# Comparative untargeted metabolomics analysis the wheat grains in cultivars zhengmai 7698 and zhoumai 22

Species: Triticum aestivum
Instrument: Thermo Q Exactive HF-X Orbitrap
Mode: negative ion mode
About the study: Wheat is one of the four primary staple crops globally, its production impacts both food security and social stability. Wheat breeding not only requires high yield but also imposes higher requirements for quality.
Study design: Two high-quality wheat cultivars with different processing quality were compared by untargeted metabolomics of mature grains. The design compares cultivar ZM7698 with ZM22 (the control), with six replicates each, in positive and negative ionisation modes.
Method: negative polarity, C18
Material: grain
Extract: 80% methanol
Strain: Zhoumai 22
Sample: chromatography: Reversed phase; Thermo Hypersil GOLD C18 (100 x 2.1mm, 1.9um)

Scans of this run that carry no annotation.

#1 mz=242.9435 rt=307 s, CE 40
174.9555 (999), 146.9603 (799), 128.9962 (198), 118.9650 (147), 216.1008 (108), 163.0392 (104), 119.0503 (96), 216.1283 (90), 199.0020 (88), 113.0605 (55), 178.9950 (50), 137.0610 (49), 95.0498 (49), 155.0713 (48)

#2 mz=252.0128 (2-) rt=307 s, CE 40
96.9590 (999), 213.9784 (486), 241.0021 (457), 159.9750 (423), 184.0607 (226), 168.0422 (222), 153.0184 (180), 206.0460 (138), 301.0064 (113), 183.0678 (107), 62.4326 (71), 214.0038 (68), 112.0398 (52), 79.9568 (52)

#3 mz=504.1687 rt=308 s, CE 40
134.0238 (999), 162.0189 (259), 180.0660 (106), 108.0444 (93), 59.0127 (46), 89.0233 (40), 118.0287 (33), 101.0232 (32)

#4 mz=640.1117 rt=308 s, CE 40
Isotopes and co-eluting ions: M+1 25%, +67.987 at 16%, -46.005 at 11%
214.1990 (999), 301.0062 (171), 300.9663 (137), 134.0246 (88), 526.1254 (84), 377.9434 (79), 284.1784 (77), 339.3467 (74), 73.0493 (63), 50.0282 (59)

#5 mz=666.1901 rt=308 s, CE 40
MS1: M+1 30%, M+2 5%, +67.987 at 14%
134.0238 (999), 162.0189 (273), 300.9996 (256), 113.0244 (116), 161.0455 (63), 118.0301 (51), 76.0140 (47), 270.9563 (45), 119.1487 (44), 107.9872 (44), 89.0238 (41), 440.0817 (39), 84.0442 (38)

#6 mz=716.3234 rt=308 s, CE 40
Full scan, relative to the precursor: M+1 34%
300.9771 (999), 710.8565 (447), 553.1898 (215), 432.9902 (212), 131.0602 (182)

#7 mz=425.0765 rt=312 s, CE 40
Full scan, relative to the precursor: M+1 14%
425.0763 (999), 96.9590 (914), 241.0025 (157), 79.9562 (63), 138.9697 (42), 95.9512 (42)

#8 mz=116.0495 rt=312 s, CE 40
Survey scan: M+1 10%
116.0496 (999), 62.3984 (122), 112.3288 (75), 54.2456 (69), 61.9781 (67), 62.4016 (66)

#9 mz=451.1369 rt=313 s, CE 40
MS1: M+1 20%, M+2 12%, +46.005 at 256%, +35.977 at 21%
225.0644 (999), 451.1429 (321), 130.0653 (270), 213.8993 (82), 161.0235 (64), 135.0444 (56)

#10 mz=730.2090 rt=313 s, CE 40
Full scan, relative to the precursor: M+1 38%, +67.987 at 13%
134.0253 (999), 300.9719 (475), 526.1266 (428), 301.0142 (423), 162.0210 (312), 301.0322 (290), 257.7200 (285), 710.6463 (280), 58.9197 (267), 408.8248 (254)

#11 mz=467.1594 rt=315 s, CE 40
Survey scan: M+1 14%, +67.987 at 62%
467.1608 (999), 96.9590 (671), 59.0127 (51), 300.9892 (44), 225.0654 (38), 51.9059 (27), 71.0128 (27), 130.0655 (26), 113.0236 (25), 154.9955 (21)

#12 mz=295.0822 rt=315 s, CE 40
295.0843 (999), 223.0611 (673), 208.0373 (274), 280.0596 (207), 214.9139 (186), 96.9589 (183), 214.8874 (165), 149.0234 (157), 227.1402 (149), 193.0134 (146), 277.0714 (144), 262.0475 (139), 175.0395 (124), 235.0615 (110)

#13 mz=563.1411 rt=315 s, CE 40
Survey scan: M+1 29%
563.1411 (999), 353.0671 (244), 383.0779 (198), 297.0765 (97), 443.0978 (48), 473.1091 (45), 325.0711 (43), 365.0675 (31), 295.0656 (26), 395.0854 (23), 413.0942 (22), 117.0348 (21), 323.0610 (19), 300.9837 (19)

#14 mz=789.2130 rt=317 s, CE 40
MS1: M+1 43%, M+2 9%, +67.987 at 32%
301.0036 (999), 563.1476 (755), 446.2057 (390), 362.3641 (347)

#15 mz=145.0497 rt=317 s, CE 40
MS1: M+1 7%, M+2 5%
62.3921 (999), 106.7523 (718), 77.5712 (707), 83.7009 (642), 106.4697 (625), 96.8879 (581), 90.5439 (559)

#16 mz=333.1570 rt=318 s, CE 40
287.0355 (999), 333.1606 (467), 130.0653 (350), 59.0127 (136), 213.0345 (136), 179.0699 (133), 265.0721 (104), 119.0504 (85), 222.0798 (85), 164.0488 (83), 192.0322 (81), 207.0555 (81), 301.0073 (81), 259.0443 (73)

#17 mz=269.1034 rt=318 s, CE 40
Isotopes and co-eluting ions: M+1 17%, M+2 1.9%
269.1030 (999), 177.0912 (188), 207.1020 (160), 151.0754 (148), 189.0913 (91), 165.0911 (90), 125.0597 (83), 213.9957 (69), 69.0334 (66), 147.0806 (51), 225.1124 (46), 159.0804 (42), 161.0597 (41), 139.0755 (33)

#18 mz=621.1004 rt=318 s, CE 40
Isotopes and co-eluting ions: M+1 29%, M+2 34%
563.1439 (999), 300.9869 (582), 231.8778 (233), 83.0338 (221), 52.0048 (182)

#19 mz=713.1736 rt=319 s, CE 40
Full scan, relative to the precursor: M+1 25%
545.1320 (999), 425.0852 (702), 300.9795 (573), 117.0340 (185), 710.2639 (169), 335.0586 (163), 409.7420 (107), 166.0896 (101), 78.9480 (101), 65.0052 (99), 50.9049 (93)

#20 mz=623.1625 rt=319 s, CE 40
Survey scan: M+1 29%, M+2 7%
623.1628 (999), 341.0671 (334), 327.0515 (205), 298.0490 (193), 312.0284 (119), 269.0461 (109), 297.0403 (107), 371.0760 (67), 284.0337 (65), 311.0569 (53), 312.0665 (52), 300.9769 (45), 325.0359 (43), 313.0743 (34)

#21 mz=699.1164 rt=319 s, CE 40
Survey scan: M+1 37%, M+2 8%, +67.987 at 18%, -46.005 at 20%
563.1493 (999), 300.9753 (941), 540.3204 (652), 201.9922 (487)

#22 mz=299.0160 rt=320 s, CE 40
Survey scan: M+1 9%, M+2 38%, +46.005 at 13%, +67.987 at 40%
214.1433 (999), 175.0006 (665), 151.0164 (644), 137.0232 (599), 195.0090 (531), 131.0105 (403), 111.0041 (356), 154.9941 (353), 197.0044 (295), 181.0341 (272), 194.9888 (260), 214.9955 (244), 215.0157 (241), 214.1688 (241)

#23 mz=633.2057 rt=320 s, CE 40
165.0550 (999), 150.0319 (689), 300.9798 (596), 615.1793 (290), 633.1983 (252), 265.0746 (207), 205.0527 (193), 347.0777 (182), 565.1517 (173), 221.0852 (127), 287.0598 (118), 323.1014 (111), 190.0282 (104), 127.0644 (92)

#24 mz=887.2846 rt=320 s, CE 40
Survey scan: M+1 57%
301.0049 (999), 190.0277 (544), 300.9498 (526), 205.0525 (421), 301.0692 (306), 670.9960 (293)

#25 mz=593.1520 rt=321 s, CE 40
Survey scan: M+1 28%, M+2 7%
593.1510 (999), 311.0562 (217), 383.0776 (123), 297.0409 (120), 312.0639 (120), 283.0622 (76), 413.0891 (72), 473.1097 (53), 282.0549 (42), 353.0723 (38), 177.0215 (38), 65.9049 (36), 205.0533 (34), 190.0290 (29)

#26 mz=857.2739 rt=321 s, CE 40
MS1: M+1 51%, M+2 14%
214.2378 (999), 190.0271 (454), 205.0507 (379), 301.0065 (163), 149.0250 (141), 300.9667 (121), 214.2138 (99), 175.0050 (95), 405.2174 (75), 79.1066 (73), 142.8413 (69), 769.2843 (68), 472.5389 (65), 330.6703 (62)

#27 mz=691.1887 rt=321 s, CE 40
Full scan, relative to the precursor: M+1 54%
367.0830 (999), 229.0172 (519), 300.9824 (509), 243.0327 (239), 691.1894 (193), 623.1650 (179), 97.0910 (154), 231.8870 (150), 524.3798 (148), 354.1343 (145)

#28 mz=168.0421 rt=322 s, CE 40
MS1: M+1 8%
153.0184 (999), 137.9948 (140), 109.9998 (130), 125.0233 (73), 168.0421 (53)

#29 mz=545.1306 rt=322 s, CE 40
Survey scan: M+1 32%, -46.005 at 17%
545.1308 (999), 425.0884 (832), 335.0565 (167), 117.0337 (120), 365.0670 (71), 307.0614 (49), 305.0465 (43), 306.0537 (40), 173.0238 (29), 185.0236 (25)

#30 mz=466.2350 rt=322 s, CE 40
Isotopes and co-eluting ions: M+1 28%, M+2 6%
466.2414 (999), 134.0365 (407), 316.1669 (240), 149.0602 (234), 213.8649 (180), 213.8387 (165), 145.0285 (151), 135.0444 (133), 304.1667 (122), 301.0023 (82), 164.0365 (80), 119.0504 (79), 96.9598 (77), 305.1790 (35)

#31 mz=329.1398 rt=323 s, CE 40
329.1405 (999), 160.0522 (548), 175.0758 (402), 159.0445 (208), 161.0601 (196), 178.0632 (155), 177.0552 (90), 150.0321 (84), 164.0472 (72), 163.0388 (70), 173.0598 (67), 121.0284 (64), 158.0363 (61), 147.0443 (60)

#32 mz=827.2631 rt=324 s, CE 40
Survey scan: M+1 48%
301.0017 (999), 134.0370 (400), 190.0280 (295), 175.0405 (272), 128.0161 (206), 160.0168 (205), 116.0454 (178), 194.8490 (160)

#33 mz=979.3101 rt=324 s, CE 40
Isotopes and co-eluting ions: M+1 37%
214.8137 (999), 190.0281 (283), 300.9931 (260), 205.0525 (209), 149.0248 (141), 175.0044 (139), 223.0642 (116), 330.2028 (97), 961.3019 (86), 305.0620 (74), 755.2492 (72)

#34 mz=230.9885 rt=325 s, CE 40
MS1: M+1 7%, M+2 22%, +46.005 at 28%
230.9875 (999), 182.9871 (352), 116.9947 (225), 210.9841 (205), 154.9918 (76), 211.0030 (73), 144.9898 (59), 190.9955 (51), 166.9937 (41), 147.0058 (40), 163.0015 (31), 171.0075 (30), 128.9971 (28), 94.9935 (28)

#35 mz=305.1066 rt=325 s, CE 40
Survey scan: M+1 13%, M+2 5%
96.9590 (999), 305.1067 (683)

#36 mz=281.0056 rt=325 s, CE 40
281.0061 (999), 193.0500 (619), 96.9589 (342), 176.9962 (225), 197.0033 (206), 134.0363 (168), 178.0260 (165), 128.9945 (161), 157.0096 (154), 177.0162 (135), 133.0263 (129), 152.9962 (127), 260.9998 (126), 240.9926 (123)

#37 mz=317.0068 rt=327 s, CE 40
317.0110 (999), 192.9913 (926), 112.9846 (911), 169.0077 (859), 212.9974 (752), 215.1002 (719), 149.0008 (575), 164.9981 (559), 287.0925 (458), 116.9946 (450), 144.9912 (392), 233.0074 (391), 128.9966 (387), 215.1242 (342)

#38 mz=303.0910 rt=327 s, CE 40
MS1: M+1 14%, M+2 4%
96.9590 (999), 303.0910 (576)

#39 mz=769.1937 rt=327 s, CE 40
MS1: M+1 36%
299.0563 (999), 284.0325 (635), 545.1317 (478), 425.0883 (368), 300.9944 (303), 335.0583 (84)

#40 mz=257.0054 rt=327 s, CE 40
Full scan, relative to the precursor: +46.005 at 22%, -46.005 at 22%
257.0061 (999), 173.0026 (461), 102.9989 (457), 152.9961 (437), 193.0090 (356), 236.9979 (317), 216.9919 (283), 123.0053 (254), 188.9974 (214), 143.0113 (195), 92.9947 (184), 242.0581 (184), 90.9990 (181), 132.9894 (180)

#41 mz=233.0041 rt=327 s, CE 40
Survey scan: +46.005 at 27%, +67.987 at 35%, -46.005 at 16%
233.0074 (999), 212.9977 (301), 192.9916 (159), 116.9945 (157), 164.9965 (121), 144.9899 (108), 172.9849 (94), 166.9922 (85), 204.9894 (81), 128.9951 (45), 149.0030 (31), 165.0192 (30), 129.0163 (30), 145.0094 (27)

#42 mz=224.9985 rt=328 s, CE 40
225.0012 (999), 204.9935 (594), 128.9955 (412), 59.0127 (403), 92.9947 (402), 176.9966 (355), 195.0659 (334), 156.9919 (304), 210.0532 (292), 140.9956 (290), 165.0185 (290), 184.9872 (274), 180.0423 (272), 195.0294 (210)

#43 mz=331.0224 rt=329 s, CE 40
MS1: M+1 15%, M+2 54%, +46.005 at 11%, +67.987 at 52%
214.0053 (999), 187.0011 (796), 207.0093 (786), 213.9792 (759), 143.0105 (667), 163.0162 (617), 166.9954 (494), 247.0238 (494), 139.0009 (478), 178.9952 (453), 227.0166 (453), 206.9886 (441), 285.0815 (394), 159.0074 (375)

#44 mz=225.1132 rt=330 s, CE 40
59.0126 (999), 225.1161 (861), 204.9911 (475), 128.9954 (390), 92.9947 (280), 176.9965 (260), 156.9898 (237), 165.0183 (231), 140.9954 (224), 180.0423 (197), 184.9872 (181), 195.0654 (170), 208.9757 (164), 111.0049 (143)

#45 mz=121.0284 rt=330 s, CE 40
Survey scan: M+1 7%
121.0285 (999), 62.5261 (159), 105.0010 (68), 54.9695 (65), 64.5786 (63), 68.1587 (59), 50.5503 (52)

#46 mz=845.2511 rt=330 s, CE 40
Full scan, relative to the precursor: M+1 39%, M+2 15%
300.9995 (999), 190.0273 (857), 205.0500 (834), 709.9423 (455), 223.0635 (371), 149.0242 (321), 175.0050 (285), 621.1873 (183), 510.3742 (173), 510.4625 (156), 110.9567 (155), 209.8659 (147)

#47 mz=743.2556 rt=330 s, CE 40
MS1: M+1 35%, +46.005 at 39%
213.9196 (999), 213.8934 (630), 367.1040 (443), 190.0287 (344), 300.9748 (315), 205.0519 (307), 150.0325 (199), 179.0724 (123), 426.9610 (115), 146.0379 (113), 739.3883 (96), 137.1441 (91)

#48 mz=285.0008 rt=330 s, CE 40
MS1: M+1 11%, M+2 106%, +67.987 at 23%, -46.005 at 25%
285.0047 (999), 180.9928 (755), 132.9896 (731), 216.9895 (724), 244.9881 (613), 264.9919 (602), 200.9995 (434), 152.9958 (422), 92.9946 (405), 178.9916 (384), 160.9867 (376), 116.9944 (358), 98.9549 (348), 137.0026 (340)

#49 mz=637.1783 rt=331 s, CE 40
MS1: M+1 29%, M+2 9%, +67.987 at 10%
329.0670 (999), 299.0201 (187), 314.0433 (155), 300.9848 (133), 271.0281 (75)

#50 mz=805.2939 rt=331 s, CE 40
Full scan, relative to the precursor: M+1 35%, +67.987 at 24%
301.0107 (999), 300.9681 (624), 711.1870 (484), 195.0679 (298), 165.0203 (281), 347.9258 (248), 267.3179 (240), 708.4390 (225), 93.0695 (220), 119.8543 (207)

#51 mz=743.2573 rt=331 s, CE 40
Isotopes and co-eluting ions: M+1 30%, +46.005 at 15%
301.0012 (999), 367.1108 (749), 190.0294 (593), 205.0508 (401), 179.0719 (393), 165.0567 (371), 149.0257 (305), 223.0651 (243), 499.4033 (227), 146.0376 (224), 164.0489 (215), 112.9136 (204)

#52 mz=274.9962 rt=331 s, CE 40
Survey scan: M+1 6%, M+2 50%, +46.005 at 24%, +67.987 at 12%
140.9959 (999), 274.9990 (946), 120.9895 (830), 170.9887 (500), 92.9945 (421), 216.1612 (403), 161.0022 (347), 231.0062 (336), 206.9895 (330), 128.9957 (328), 130.9915 (282), 190.9953 (278), 254.9912 (277), 142.9917 (269)

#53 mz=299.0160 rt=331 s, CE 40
284.0363 (999), 215.1107 (953), 195.0089 (938), 175.0005 (857), 194.9887 (792), 166.9937 (742), 151.0182 (627), 214.9938 (623), 269.0445 (579), 116.9945 (578), 147.0070 (562), 228.9929 (541), 197.0027 (537), 215.0122 (490)

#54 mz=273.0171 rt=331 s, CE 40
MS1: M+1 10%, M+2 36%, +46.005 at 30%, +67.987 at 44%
169.0076 (999), 214.0644 (844), 92.9947 (811), 232.9875 (639), 149.0016 (546), 208.9840 (526), 128.9950 (479), 189.0174 (362), 142.9917 (352), 204.9929 (325), 252.9943 (306), 233.0104 (305), 212.9982 (270), 116.9946 (253)

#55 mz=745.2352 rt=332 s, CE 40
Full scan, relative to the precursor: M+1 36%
301.0074 (999), 341.0883 (923), 710.1028 (490), 160.0539 (379), 197.0479 (316), 150.0329 (308), 359.1561 (299), 300.9654 (292), 164.0488 (265), 536.6595 (251), 175.0779 (234), 427.0169 (201), 683.9638 (196), 183.0305 (196)

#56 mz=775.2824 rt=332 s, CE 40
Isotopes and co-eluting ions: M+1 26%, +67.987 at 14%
216.8813 (999), 150.0320 (318), 301.0006 (263), 165.0571 (258), 189.2032 (163), 149.0248 (156), 167.8549 (147), 80.9424 (141), 69.8940 (139)

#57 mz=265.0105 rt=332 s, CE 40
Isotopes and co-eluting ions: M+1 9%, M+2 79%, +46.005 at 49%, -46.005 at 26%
216.9893 (999), 244.9878 (761), 245.0085 (746), 204.9912 (713), 224.9978 (689), 176.9966 (533), 178.9917 (527), 128.9950 (428), 156.9921 (393), 221.0815 (331), 180.9939 (321), 184.9855 (291), 132.9899 (283), 116.9948 (276)

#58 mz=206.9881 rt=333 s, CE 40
206.9904 (999), 92.9947 (351), 187.0023 (334), 166.9928 (267), 192.0424 (181), 178.9945 (141), 164.0836 (140), 143.0116 (137), 116.9947 (137), 140.9950 (135), 159.0075 (129), 177.0187 (128), 138.9992 (110), 161.0449 (107)

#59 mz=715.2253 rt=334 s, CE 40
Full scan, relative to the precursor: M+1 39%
215.7668 (999), 341.0870 (589), 311.0775 (572), 160.0540 (291), 197.0481 (279), 329.1434 (206), 175.0774 (196), 301.0132 (191), 671.2413 (177), 300.9756 (152), 167.0356 (126), 359.1555 (113), 700.0328 (101), 183.0303 (94)

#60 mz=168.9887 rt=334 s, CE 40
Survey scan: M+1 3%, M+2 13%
168.9888 (999), 128.9948 (92), 149.0031 (46), 92.9946 (26), 120.9897 (19), 148.9865 (17), 140.9975 (15), 119.0115 (8), 99.0048 (7), 68.9950 (7), 104.9955 (6), 129.0152 (5), 140.9855 (5)

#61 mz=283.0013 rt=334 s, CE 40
283.0026 (999), 96.9590 (577), 262.9947 (400), 194.9874 (307), 242.9869 (250), 222.9815 (232), 179.0125 (226), 159.0057 (215), 166.9923 (171), 214.9936 (164), 128.9949 (162), 178.9929 (147), 102.9848 (124), 216.8370 (120)

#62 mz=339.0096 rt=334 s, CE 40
339.0107 (999), 300.9980 (813), 214.9962 (808), 194.9895 (747), 166.9943 (562), 235.0046 (505), 128.9971 (495), 171.0081 (479), 149.0044 (393), 146.9886 (382), 204.9923 (380), 191.0147 (370), 187.0018 (364), 298.9963 (352)

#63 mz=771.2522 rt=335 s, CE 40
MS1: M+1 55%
216.8085 (999), 367.1100 (977), 216.7813 (898), 205.0530 (726), 190.0285 (536), 300.9760 (403), 160.0535 (392), 191.0352 (375), 176.0123 (362), 301.0096 (329), 164.0491 (328), 612.7568 (237), 93.1292 (228)

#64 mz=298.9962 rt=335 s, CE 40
213.9104 (999), 194.9887 (597), 195.0090 (594), 175.0003 (522), 214.9954 (506), 166.9942 (424), 151.0184 (390), 116.9946 (381), 170.9874 (362), 238.9962 (349), 190.9933 (345), 284.0362 (341), 154.9951 (336), 197.0032 (335)

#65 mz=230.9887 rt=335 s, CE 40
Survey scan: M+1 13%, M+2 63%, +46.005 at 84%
230.9907 (999), 210.9840 (529), 116.9947 (467), 182.9873 (465), 211.0026 (308), 190.9952 (258), 144.9898 (154), 147.0053 (118), 154.9935 (109), 166.9937 (98), 171.0075 (95), 163.0016 (84), 191.0143 (83), 94.9929 (77)

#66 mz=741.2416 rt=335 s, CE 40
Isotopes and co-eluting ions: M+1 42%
205.0495 (999), 367.1088 (894), 190.0285 (835), 300.9963 (798), 160.0538 (535), 697.2620 (525), 176.0116 (435), 175.0763 (431), 329.1465 (377), 175.0052 (364), 161.0604 (335), 177.0556 (300), 164.0477 (295), 353.1010 (294)

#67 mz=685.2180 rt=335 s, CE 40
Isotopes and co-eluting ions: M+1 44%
160.0162 (999), 175.0392 (906), 311.0771 (836), 167.0361 (400), 685.2217 (345), 641.2385 (311), 160.0540 (283), 193.0517 (182), 132.0217 (180), 123.0452 (179), 329.1436 (164), 175.0773 (161), 301.0085 (150), 152.0132 (142)

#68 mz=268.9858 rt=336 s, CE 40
268.9842 (999), 116.9947 (218), 164.9963 (185), 96.9591 (137), 154.9918 (130), 185.0025 (112), 182.9870 (107), 248.9818 (90), 144.9901 (85), 214.2685 (68), 249.0053 (60), 228.9901 (60), 220.9866 (57), 205.0115 (50)

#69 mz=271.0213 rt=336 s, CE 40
204.9890 (999), 147.0056 (906), 167.0135 (707), 250.9941 (653), 230.9906 (619), 202.9950 (553), 116.9948 (553), 182.9895 (467), 231.0117 (467), 92.9946 (446), 187.0009 (442), 166.9941 (411), 210.9842 (398), 154.9940 (395)

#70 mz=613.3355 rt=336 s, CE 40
265.0727 (999), 205.0531 (559), 206.0590 (514), 190.0293 (476), 347.0807 (442), 59.0131 (435), 221.0851 (333), 223.0635 (276), 191.0370 (265), 553.3223 (240), 193.0517 (220), 300.9821 (214), 535.3090 (203), 595.3307 (197)

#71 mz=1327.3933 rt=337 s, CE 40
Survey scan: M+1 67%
1103.3243 (999), 190.0268 (877), 205.0507 (757), 216.8359 (666), 175.0031 (589), 149.0232 (409), 223.0611 (401), 265.0718 (329), 164.0469 (311), 300.9897 (240), 897.2702 (230), 119.0124 (209), 795.2403 (203), 1327.4000 (189)

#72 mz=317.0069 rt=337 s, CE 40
112.9846 (999), 317.0076 (559), 212.9967 (449), 164.9962 (405), 192.9910 (393), 169.0072 (369), 225.1126 (361), 116.9947 (334), 243.1236 (291), 144.9900 (271), 233.0058 (263), 296.9998 (249), 228.9888 (235), 149.0031 (230)

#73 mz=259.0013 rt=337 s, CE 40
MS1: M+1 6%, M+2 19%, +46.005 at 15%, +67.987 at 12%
154.9917 (999), 174.9982 (810), 259.0023 (463), 192.9888 (390), 238.9942 (344), 218.9899 (288), 195.0050 (256), 190.9943 (235), 199.0027 (145), 216.0041 (131), 142.9920 (111), 171.0074 (98), 211.0005 (86), 182.9888 (81)

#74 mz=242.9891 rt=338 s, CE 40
242.9911 (999), 128.9956 (803), 174.9554 (593), 194.9873 (478), 222.9844 (438), 146.9602 (377), 166.9918 (262), 202.9961 (254), 223.0032 (243), 152.9957 (181), 215.8796 (180), 116.9946 (177), 130.9916 (167), 182.9901 (143)

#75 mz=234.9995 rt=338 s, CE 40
214.9935 (999), 194.9872 (927), 235.0034 (794), 166.9922 (759), 128.9947 (437), 170.9889 (282), 116.9946 (269), 206.9904 (234), 215.0139 (181), 195.0073 (168), 187.0015 (159), 216.9954 (137), 151.0186 (124), 68.9945 (120)

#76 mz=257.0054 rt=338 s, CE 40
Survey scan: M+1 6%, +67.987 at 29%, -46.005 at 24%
257.0089 (999), 102.9990 (862), 143.0117 (306), 216.9908 (287), 152.9961 (284), 236.9982 (257), 173.0023 (254), 123.0053 (247), 188.9969 (199), 193.0114 (161), 140.9950 (137), 125.0013 (134), 132.9899 (132), 104.9959 (115)

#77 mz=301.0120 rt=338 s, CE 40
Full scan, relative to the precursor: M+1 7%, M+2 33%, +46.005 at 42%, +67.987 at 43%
197.0030 (999), 176.9964 (875), 128.9950 (486), 217.0118 (444), 156.9898 (388), 215.7727 (314), 232.9871 (270), 149.0013 (251), 166.9939 (219), 194.9870 (218), 116.9945 (210), 240.9898 (202), 281.0154 (200), 280.9878 (192)

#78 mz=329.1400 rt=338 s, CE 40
329.1403 (999), 160.0524 (498), 175.0759 (350), 214.8204 (211), 161.0602 (198), 159.0442 (158), 178.0627 (139), 224.9979 (113), 204.9908 (111), 176.9970 (102), 177.0553 (99), 299.0194 (95), 288.9912 (93), 240.9891 (92)

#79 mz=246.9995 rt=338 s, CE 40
247.0029 (999), 178.9921 (844), 226.9939 (729), 206.9897 (645), 199.0013 (341), 140.9948 (292), 130.9916 (280), 207.0091 (208), 227.0161 (207), 187.0003 (183), 116.9946 (180), 132.9897 (159), 180.9894 (137), 198.9829 (135)

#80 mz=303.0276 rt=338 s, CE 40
284.9744 (999), 96.9591 (302), 170.9893 (296), 216.9892 (276), 282.9866 (254), 268.9431 (239), 178.9946 (222), 199.0016 (212), 128.9951 (205), 154.9921 (200), 214.9962 (177), 92.9947 (174), 179.0146 (172), 159.0060 (164)

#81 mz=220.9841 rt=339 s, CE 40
220.9869 (999), 154.9917 (815), 104.9946 (165), 200.9996 (156), 162.0314 (155), 180.9932 (142), 192.9895 (110), 170.9868 (101), 152.9953 (85), 116.9948 (83), 173.0040 (75), 137.0011 (60), 181.0119 (52), 188.0470 (51)

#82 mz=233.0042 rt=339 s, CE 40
233.0076 (999), 116.9946 (684), 212.9971 (562), 166.9918 (475), 204.9893 (381), 192.9937 (366), 164.9983 (262), 144.9898 (212), 172.9871 (193), 185.0044 (163), 213.9395 (149), 203.0346 (146), 218.0579 (144), 165.0554 (128)

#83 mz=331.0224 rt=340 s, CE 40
178.9940 (999), 226.9952 (738), 207.0095 (735), 159.0052 (665), 206.9913 (643), 187.0028 (597), 195.0637 (584), 227.0161 (512), 290.9941 (482), 194.9891 (472), 163.0185 (458), 139.0005 (454), 199.0010 (402), 143.0121 (400)

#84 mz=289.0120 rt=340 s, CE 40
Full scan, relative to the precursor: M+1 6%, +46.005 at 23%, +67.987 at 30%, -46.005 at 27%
135.0053 (999), 155.0117 (939), 116.9948 (890), 164.9964 (864), 249.0002 (709), 185.0028 (702), 128.9958 (693), 154.9917 (672), 225.0170 (556), 228.9900 (550), 200.9972 (541), 205.0113 (533), 240.9883 (533), 268.9876 (524)

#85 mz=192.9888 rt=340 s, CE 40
192.9892 (999), 134.0364 (610), 178.0265 (216), 149.0599 (119), 144.9899 (67), 152.9957 (65), 172.9849 (65), 173.0024 (60), 149.0964 (43), 137.0232 (37), 132.9898 (35), 116.9947 (25), 164.9967 (22), 150.0315 (22)

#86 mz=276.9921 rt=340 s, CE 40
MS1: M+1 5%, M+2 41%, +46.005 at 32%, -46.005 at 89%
192.9890 (999), 276.9940 (246), 212.9962 (214), 256.9880 (213), 216.9911 (180), 188.9966 (166), 228.9927 (153), 236.9984 (128), 127.0577 (98), 128.9958 (89), 140.9951 (87), 209.0050 (83), 262.0482 (81), 145.0679 (75)

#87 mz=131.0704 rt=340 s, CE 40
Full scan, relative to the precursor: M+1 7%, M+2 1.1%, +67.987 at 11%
96.3422 (999), 62.3603 (922), 112.3646 (801), 110.4050 (775)

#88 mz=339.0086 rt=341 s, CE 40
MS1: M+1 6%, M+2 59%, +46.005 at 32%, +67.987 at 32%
339.0105 (999), 214.9930 (531), 166.9944 (424), 194.9892 (393), 187.0009 (319), 319.0035 (305), 128.9954 (301), 116.9961 (280), 202.9953 (277), 300.9841 (264), 235.0032 (261), 255.0105 (245), 92.9956 (228), 250.9976 (227)

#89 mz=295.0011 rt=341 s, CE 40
295.0031 (999), 206.9874 (397), 178.9921 (289), 234.9805 (287), 274.9984 (235), 254.9872 (230), 168.9910 (203), 226.9934 (200), 140.9949 (182), 171.0074 (136), 227.1286 (119), 116.9948 (114), 223.0612 (105), 187.0010 (105)

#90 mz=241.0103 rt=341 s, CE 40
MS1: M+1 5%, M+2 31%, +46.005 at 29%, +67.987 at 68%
220.9865 (999), 154.9918 (874), 241.0130 (533), 157.0075 (416), 221.0059 (415), 137.0010 (380), 200.9974 (362), 192.9920 (272), 180.9926 (227), 104.9946 (226), 173.0036 (198), 116.9945 (174), 152.9953 (172), 92.9946 (136)

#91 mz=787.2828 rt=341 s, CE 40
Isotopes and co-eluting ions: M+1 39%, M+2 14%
218.2766 (999), 190.0296 (851), 205.0512 (739), 149.0251 (328), 164.0495 (293), 175.0057 (249), 301.0040 (243), 223.0628 (197), 265.0765 (195), 196.0742 (180), 129.9273 (162), 191.0363 (157), 65.0342 (143), 642.3379 (142)
